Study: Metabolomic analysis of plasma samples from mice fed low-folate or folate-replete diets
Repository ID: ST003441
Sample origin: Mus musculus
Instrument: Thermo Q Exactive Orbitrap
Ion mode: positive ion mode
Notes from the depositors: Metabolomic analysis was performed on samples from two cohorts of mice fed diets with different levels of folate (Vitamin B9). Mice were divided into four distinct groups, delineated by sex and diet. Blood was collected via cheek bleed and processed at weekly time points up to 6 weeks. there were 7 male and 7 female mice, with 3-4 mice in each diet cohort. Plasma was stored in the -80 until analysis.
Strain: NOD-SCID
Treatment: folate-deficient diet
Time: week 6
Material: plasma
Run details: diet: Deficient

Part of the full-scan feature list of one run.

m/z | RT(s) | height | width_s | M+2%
800.614 | 102 | 1.6e6 | 29 | -
393.286 | 104 | 1.9e7 | 15 | 4
788.609 | 104 | 1.9e7 | 30 | -
376.259 | 104 | 1.3e7 | 15 | 4
84.284 | 104 | 1.0e7 | 15 | -
762.589 | 104 | 9.9e6 | 28 | -
813.618 | 104 | 6.7e6 | 25 | -
87.399 | 104 | 4.9e6 | 18 | -
734.568 | 104 | 3.0e6 | 27 | -
87.511 | 104 | 2.3e6 | 24 | -
87.175 | 104 | 1.9e6 | 14 | -
84.620 | 104 | 1.7e6 | 15 | -
768.588 | 104 | 9.7e5 | 22 | -
329.005 | 104 | 9.0e5 | 16 | -
774.596 | 104 | 7.6e5 | 22 | -
282.279 | 105 | 3.7e7 | 15 | 1
280.263 | 105 | 1.3e7 | 14 | -
256.263 | 105 | 1.9e6 | 12 | -
704.577 | 105 | 1.8e6 | 28 | -
263.237 | 105 | 1.8e6 | 16 | -
315.174 | 105 | 9.3e5 | 14 | -
811.665 | 105 | 7.4e5 | 27 | -
135.102 | 106 | 6.9e6 | 8 | -
239.164 | 106 | 1.3e6 | 9 | -
327.008 | 106 | 8.2e5 | 15 | -
254.248 | 106 | 7.4e5 | 14 | -
185.077 | 107 | 1.1e6 | 24 | -
552.403 | 108 | 3.2e6 | 15 | -
125.000 | 108 | 2.6e6 | 6 | -
815.633 | 108 | 1.3e6 | 25 | -
585.271 | 108 | 8.1e5 | 10 | -
572.371 | 108 | 7.8e5 | 16 | -
171.138 | 108 | 7.3e5 | 13 | -
568.339 | 109 | 2.7e7 | 18 | -
538.387 | 109 | 1.8e6 | 20 | -
502.293 | 109 | 1.6e6 | 18 | -
524.371 | 111 | 1.0e8 | 21 | 5
522.356 | 111 | 7.2e7 | 20 | -
544.340 | 111 | 4.6e7 | 18 | -
546.356 | 111 | 1.5e7 | 18 | -
570.355 | 111 | 2.9e6 | 18 | -
510.355 | 111 | 2.3e6 | 22 | -
550.388 | 111 | 2.2e6 | 20 | -
548.373 | 111 | 2.0e6 | 18 | -
228.196 | 111 | 1.9e6 | 20 | -
482.360 | 111 | 9.9e5 | 21 | -
520.340 | 112 | 1.7e8 | 20 | -
184.073 | 112 | 1.7e7 | 31 | -
191.164 | 112 | 6.9e6 | 13 | 5
125.015 | 112 | 5.9e6 | 3 | -
542.323 | 112 | 3.6e6 | 21 | -
158.154 | 112 | 1.2e6 | 8 | -
496.340 | 113 | 2.4e8 | 21 | 5
280.136 | 113 | 3.1e6 | 15 | -
478.293 | 113 | 1.8e6 | 21 | -
526.293 | 113 | 1.5e6 | 18 | -
115.112 | 113 | 1.5e6 | 13 | -
454.293 | 113 | 1.4e6 | 22 | -
296.131 | 113 | 9.4e5 | 10 | -
269.099 | 113 | 8.6e5 | 20 | -
237.148 | 113 | 7.7e5 | 9 | -
508.340 | 114 | 7.8e5 | 22 | -
518.323 | 115 | 4.1e6 | 23 | -
496.378 | 115 | 1.6e6 | 13 | -
520.381 | 115 | 1.0e6 | 9 | -
511.359 | 115 | 8.7e5 | 24 | -
494.324 | 116 | 7.5e6 | 17 | -
482.324 | 116 | 2.1e6 | 22 | -
613.350 | 116 | 1.9e6 | 14 | 44
252.078 | 116 | 1.3e6 | 10 | -
238.004 | 117 | 1.7e6 | 17 | -
240.083 | 117 | 1.2e6 | 13 | -
240.086 | 117 | 1.1e6 | 9 | -
238.119 | 117 | 9.0e5 | 13 | -
251.185 | 117 | 8.1e5 | 8 | -
220.089 | 119 | 7.3e6 | 13 | 35
476.306 | 119 | 1.3e6 | 10 | -
991.671 | 119 | 1.2e6 | 15 | -
468.308 | 119 | 1.2e6 | 14 | -
101.060 | 119 | 7.9e5 | 170 | -
478.326 | 119 | 7.5e5 | 16 | -
238.099 | 120 | 7.3e8 | 15 | 32
235.090 | 120 | 6.0e6 | 14 | -
149.023 | 120 | 3.8e6 | 33 | -
239.097 | 120 | 3.7e6 | 13 | -
165.047 | 120 | 1.3e6 | 19 | -
241.094 | 120 | 1.3e6 | 14 | -
240.196 | 120 | 7.3e5 | 14 | -
128.062 | 121 | 1.0e6 | 17 | -
116.062 | 121 | 7.3e5 | 17 | -
189.047 | 122 | 2.4e6 | 15 | -
224.094 | 122 | 1.2e6 | 14 | -
152.026 | 122 | 1.1e6 | 15 | -
343.295 | 122 | 7.4e5 | 14 | -
163.031 | 123 | 2.9e6 | 16 | 31
166.042 | 123 | 2.3e6 | 15 | 38
165.010 | 123 | 1.8e6 | 13 | -
432.280 | 123 | 1.3e6 | 10 | -
149.117 | 123 | 1.3e6 | 13 | -
236.084 | 123 | 1.2e6 | 17 | -
